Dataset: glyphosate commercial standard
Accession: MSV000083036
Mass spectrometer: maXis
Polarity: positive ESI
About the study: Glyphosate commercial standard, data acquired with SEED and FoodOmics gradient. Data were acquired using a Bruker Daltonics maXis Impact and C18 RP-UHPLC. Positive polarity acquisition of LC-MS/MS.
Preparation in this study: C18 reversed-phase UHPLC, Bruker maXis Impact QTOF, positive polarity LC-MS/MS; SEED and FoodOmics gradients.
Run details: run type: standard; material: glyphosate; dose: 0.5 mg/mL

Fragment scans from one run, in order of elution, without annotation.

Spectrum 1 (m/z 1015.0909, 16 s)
170.0218[328]
339.0356[999]
340.0392[112]
508.0500[284]
509.0552[46]
677.0657[85]

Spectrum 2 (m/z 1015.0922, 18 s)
88.0387[52]
170.0216[423]
171.0234[62]
192.0031[247]
339.0342[999]
340.0405[59]
508.0503[162]

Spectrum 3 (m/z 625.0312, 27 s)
477.9906[44]
540.0062[112]
558.0171[34]
622.0284[999]
623.0322[181]

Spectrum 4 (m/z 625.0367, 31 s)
477.9896[44]
540.0068[116]
558.0170[39]
622.0289[999]
623.0323[172]

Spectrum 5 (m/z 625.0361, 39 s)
477.9899[44]
540.0056[116]
558.0173[37]
622.0285[999]
623.0313[179]

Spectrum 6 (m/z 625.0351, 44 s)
477.9895[43]
540.0068[118]
558.0177[37]
622.0284[999]
623.0316[179]

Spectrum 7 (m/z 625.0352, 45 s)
477.9900[42]
540.0068[112]
558.0176[34]
622.0292[999]
623.0320[175]

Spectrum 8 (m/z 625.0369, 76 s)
477.9894[43]
540.0062[121]
558.0169[39]
622.0286[999]
623.0314[173]

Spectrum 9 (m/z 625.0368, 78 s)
477.9893[44]
540.0060[121]
558.0181[42]
622.0289[999]
623.0317[174]

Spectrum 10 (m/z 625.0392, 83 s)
477.9891[39]
540.0063[114]
558.0167[40]
622.0286[999]
623.0314[184]

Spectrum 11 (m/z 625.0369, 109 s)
477.9904[45]
540.0062[114]
558.0175[38]
622.0289[999]
623.0316[180]

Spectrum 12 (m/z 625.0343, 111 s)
477.9894[47]
540.0068[114]
558.0179[33]
622.0290[999]
623.0321[183]

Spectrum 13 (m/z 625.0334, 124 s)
477.9892[44]
540.0063[116]
558.0176[41]
622.0288[999]
623.0316[181]

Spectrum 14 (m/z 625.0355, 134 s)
477.9899[40]
540.0061[107]
558.0181[39]
622.0289[999]
623.0320[173]

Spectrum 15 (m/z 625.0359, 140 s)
477.9895[42]
540.0059[114]
558.0174[36]
622.0282[999]
623.0312[178]

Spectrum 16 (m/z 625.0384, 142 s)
477.9898[43]
540.0062[114]
558.0172[36]
622.0287[999]
623.0320[169]

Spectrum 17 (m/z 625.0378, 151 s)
477.9913[42]
540.0061[113]
558.0176[36]
622.0291[999]
623.0325[180]

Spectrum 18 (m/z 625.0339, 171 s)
477.9897[40]
540.0065[121]
558.0181[36]
622.0286[999]
623.0316[192]

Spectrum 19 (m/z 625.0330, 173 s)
477.9907[40]
540.0062[120]
558.0169[39]
622.0287[999]
623.0314[182]

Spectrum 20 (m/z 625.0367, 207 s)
477.9899[46]
540.0064[109]
558.0174[34]
622.0287[999]
623.0316[180]

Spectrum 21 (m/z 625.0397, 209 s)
477.9887[43]
540.0068[117]
558.0165[32]
622.0287[999]
623.0317[176]

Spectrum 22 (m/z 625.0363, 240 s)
477.9903[41]
540.0064[119]
558.0178[35]
622.0289[999]
623.0318[179]

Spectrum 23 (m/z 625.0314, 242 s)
477.9900[45]
540.0062[116]
558.0185[37]
622.0287[999]
623.0316[172]

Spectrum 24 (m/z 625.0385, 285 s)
477.9905[45]
540.0067[120]
558.0170[36]
622.0291[999]
623.0318[170]

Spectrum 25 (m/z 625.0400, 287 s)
477.9895[41]
540.0065[109]
558.0184[36]
622.0287[999]
623.0316[175]

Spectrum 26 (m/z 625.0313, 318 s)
477.9908[47]
540.0069[120]
558.0177[36]
622.0293[999]
623.0319[175]

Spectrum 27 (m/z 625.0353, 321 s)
477.9891[38]
540.0053[110]
558.0168[33]
622.0287[999]
623.0313[182]

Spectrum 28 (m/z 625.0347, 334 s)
477.9888[42]
540.0063[120]
558.0165[40]
622.0284[999]
623.0318[181]

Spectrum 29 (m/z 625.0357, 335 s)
477.9901[42]
540.0062[118]
558.0160[39]
622.0287[999]
623.0314[184]

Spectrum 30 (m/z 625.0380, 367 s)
477.9902[40]
540.0070[121]
558.0173[32]
622.0286[999]
623.0321[172]

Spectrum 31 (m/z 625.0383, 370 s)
477.9893[42]
540.0066[115]
558.0162[39]
622.0289[999]
623.0316[183]

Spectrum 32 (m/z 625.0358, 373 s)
477.9895[42]
540.0063[112]
558.0176[33]
622.0286[999]
623.0323[175]

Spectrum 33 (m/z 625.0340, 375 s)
477.9902[42]
540.0060[109]
558.0171[32]
622.0283[999]
623.0312[178]

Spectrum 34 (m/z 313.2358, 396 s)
98.9859[55]
105.0332[492]
149.0601[999]
313.2321[113]

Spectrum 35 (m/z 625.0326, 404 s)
477.9903[47]
540.0061[113]
558.0167[38]
622.0291[999]
623.0318[172]

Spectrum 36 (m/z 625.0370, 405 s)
393.9702[33]
477.9898[54]
540.0072[126]
558.0173[41]
622.0286[999]
623.0319[180]

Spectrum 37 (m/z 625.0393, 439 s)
477.9897[48]
540.0069[120]
558.0179[39]
622.0284[999]
623.0316[176]

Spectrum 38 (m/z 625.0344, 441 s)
477.9895[41]
540.0075[109]
558.0161[37]
622.0289[999]
623.0320[177]

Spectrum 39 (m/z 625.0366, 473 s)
477.9901[39]
540.0059[101]
558.0170[30]
622.0288[999]
623.0319[173]

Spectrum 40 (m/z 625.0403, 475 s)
477.9895[42]
540.0067[112]
558.0173[33]
622.0291[999]
623.0316[181]

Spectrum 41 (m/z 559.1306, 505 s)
223.0629[25]
224.0642[30]
225.0581[53]
281.0518[26]
283.0469[36]
287.0133[30]
355.0749[26]
357.0607[67]
358.0687[31]
559.1302[999]

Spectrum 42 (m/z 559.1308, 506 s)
209.0296[20]
223.0664[31]
224.0654[20]
225.0515[26]
268.9886[15]
281.0547[15]
283.0493[34]
287.0081[51]
299.0613[53]
300.0612[16]
301.0604[29]
302.0659[14]
355.0709[18]
356.0769[26]
357.0670[75]
358.0646[15]
559.1326[999]

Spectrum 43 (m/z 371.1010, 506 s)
73.0473[112]
91.0585[99]
147.0663[58]
167.0575[64]
225.0411[55]
265.0197[135]
266.9995[805]
267.9980[103]
268.9824[271]
269.9785[64]
270.9771[57]
281.0514[124]
282.0519[64]
283.0348[103]
284.0290[78]
285.0108[999]
286.0108[194]
287.0089[164]
299.0615[349]
300.0646[69]
355.0677[126]
369.4302[71]

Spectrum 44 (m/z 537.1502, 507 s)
73.0477[134]
149.0458[59]
207.0323[115]
208.0309[58]
223.0641[588]
224.0648[121]
225.0454[421]
226.0449[113]
266.9996[330]
268.9890[74]
281.0504[197]
285.0101[603]
286.0109[149]
287.0067[95]
299.0623[438]
300.0625[174]
301.0603[113]
355.0711[999]
356.0700[435]
357.0708[145]
371.1020[167]
373.0998[60]

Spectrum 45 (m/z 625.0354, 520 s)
477.9907[49]
540.0074[118]
558.0169[38]
622.0287[999]
623.0311[174]

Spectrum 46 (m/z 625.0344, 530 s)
477.9889[42]
540.0068[114]
558.0178[35]
622.0287[999]
623.0320[174]

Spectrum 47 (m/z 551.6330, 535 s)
223.0633[166]
285.0234[148]
355.0664[310]
551.6328[999]

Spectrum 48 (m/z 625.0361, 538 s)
477.9899[47]
540.0065[119]
558.0192[35]
622.0285[999]
623.0317[185]

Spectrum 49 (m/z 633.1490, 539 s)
73.0484[24]
91.0560[18]
223.0633[60]
224.0627[25]
225.0632[35]
226.0434[21]
268.0012[21]
281.0522[19]
285.0108[53]
286.0065[17]
287.0084[79]
299.0655[27]
301.0593[22]
355.0706[93]
356.0725[71]
357.0674[93]
358.0638[23]
361.0200[23]
371.1056[17]
373.1025[27]
447.1148[21]
633.1500[999]

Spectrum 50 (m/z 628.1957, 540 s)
73.0469[64]
167.0566[67]
223.0636[550]
224.0654[93]
225.0445[228]
266.9998[125]
281.0503[142]
285.0098[328]
286.0113[70]
297.0840[71]
299.0624[330]
300.0638[103]
301.0580[90]
341.0173[127]
355.0687[999]
356.0707[492]
357.0684[192]
358.0667[77]
359.0298[187]
371.1023[263]
372.1025[76]
429.0868[86]

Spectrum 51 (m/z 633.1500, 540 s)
73.0466[17]
223.0635[42]
224.0646[30]
225.0595[45]
226.0435[16]
283.0514[18]
285.0095[34]
286.0085[16]
287.0067[26]
299.0625[46]
300.0642[19]
301.0620[29]
355.0705[66]
356.0710[47]
357.0681[106]
358.0703[39]
359.0326[17]
360.0321[17]
361.0282[17]
373.0994[22]
431.0849[16]
633.1500[999]

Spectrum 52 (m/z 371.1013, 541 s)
73.0479[343]
91.0556[102]
149.0448[128]
167.0557[108]
250.9703[68]
265.0200[109]
266.9979[584]
268.0005[195]
268.9801[211]
269.9950[68]
281.0515[191]
282.0456[53]
283.0448[90]
284.0332[82]
285.0091[999]
286.0094[213]
287.0075[102]
299.0622[400]
303.0205[90]
355.0683[94]
368.4249[166]
369.4256[77]

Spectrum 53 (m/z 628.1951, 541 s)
73.0476[112]
149.0458[75]
207.0344[93]
223.0638[615]
224.0647[144]
225.0438[235]
267.0000[200]
281.0524[249]
282.0524[60]
285.0097[325]
286.0096[112]
297.0829[66]
299.0619[499]
300.0620[110]
341.0202[113]
355.0696[999]
356.0693[457]
357.0672[241]
359.0275[293]
360.0292[105]
371.1006[225]
429.0872[58]

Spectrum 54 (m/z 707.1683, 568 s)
223.0614[53]
224.0636[34]
225.0579[33]
287.0095[32]
299.0616[62]
300.0592[33]
301.0670[34]
341.0192[33]
343.0121[30]
355.0665[50]
356.0685[38]
357.0688[136]
359.0308[46]
360.0393[24]
361.0228[39]
373.0938[29]
431.0883[27]
703.4925[27]
707.1691[999]

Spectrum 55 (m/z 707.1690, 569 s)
223.0649[35]
224.0641[21]
225.0535[23]
227.0414[16]
281.0542[21]
285.0088[18]
286.0131[24]
299.0668[29]
300.0620[18]
301.0612[28]
343.0139[16]
355.0696[86]
356.0705[49]
357.0678[101]
358.0681[17]
359.0294[31]
360.0291[22]
361.0277[27]
373.0980[20]
429.0888[16]
431.0872[21]
707.1690[999]

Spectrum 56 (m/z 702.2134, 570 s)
149.0459[111]
167.0555[81]
223.0642[430]
225.0438[173]
266.9987[103]
281.0522[154]
285.0110[221]
297.0829[127]
299.0626[390]
300.0605[87]
341.0200[142]
355.0699[999]
356.0711[302]
357.0682[212]
359.0288[390]
360.0308[106]
361.0263[78]
371.1014[219]
372.1015[114]
429.0878[235]
430.0932[92]
445.1208[83]

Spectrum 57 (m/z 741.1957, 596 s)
147.0670[195]
149.0457[522]
167.0557[322]
221.0830[211]
225.0441[196]
239.0956[291]
281.0526[482]
285.0092[114]
299.0611[999]
300.0618[215]
301.0569[98]
341.0204[198]
342.0191[114]
344.9733[150]
355.0699[320]
356.0718[139]
359.0282[609]
360.0286[149]
361.0258[113]
415.0361[285]
416.0384[154]
429.0914[174]

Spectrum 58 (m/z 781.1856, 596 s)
73.0480[32]
184.0728[42]
223.0634[71]
225.0519[40]
281.0502[27]
283.0526[30]
286.0088[27]
297.0803[31]
299.0643[61]
300.0599[44]
355.0710[143]
356.0710[108]
357.0704[197]
358.0660[34]
359.0271[39]
361.0230[32]
371.1037[47]
372.1006[46]
373.0998[39]
416.0424[27]
431.0897[30]
781.1872[999]

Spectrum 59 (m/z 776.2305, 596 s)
149.0459[66]
223.0642[299]
266.9970[113]
281.0542[169]
282.0506[78]
285.0093[220]
297.0828[114]
299.0642[310]
300.0623[92]
341.0165[134]
355.0707[999]
356.0704[310]
357.0693[200]
358.0708[68]
359.0272[255]
360.0337[83]
371.1002[320]
372.1046[67]
373.0981[81]
429.0895[156]
430.0873[91]
431.0896[70]

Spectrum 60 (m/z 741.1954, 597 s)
73.0465[96]
147.0658[212]
149.0452[386]
167.0556[234]
221.0841[185]
225.0427[233]
239.0951[297]
281.0518[540]
282.0514[154]
285.0099[120]
299.0624[999]
300.0613[258]
301.0588[119]
341.0186[288]
344.9767[142]
355.0712[215]
359.0276[536]
360.0278[178]
361.0271[112]
415.0370[259]
416.0386[93]
429.0897[139]
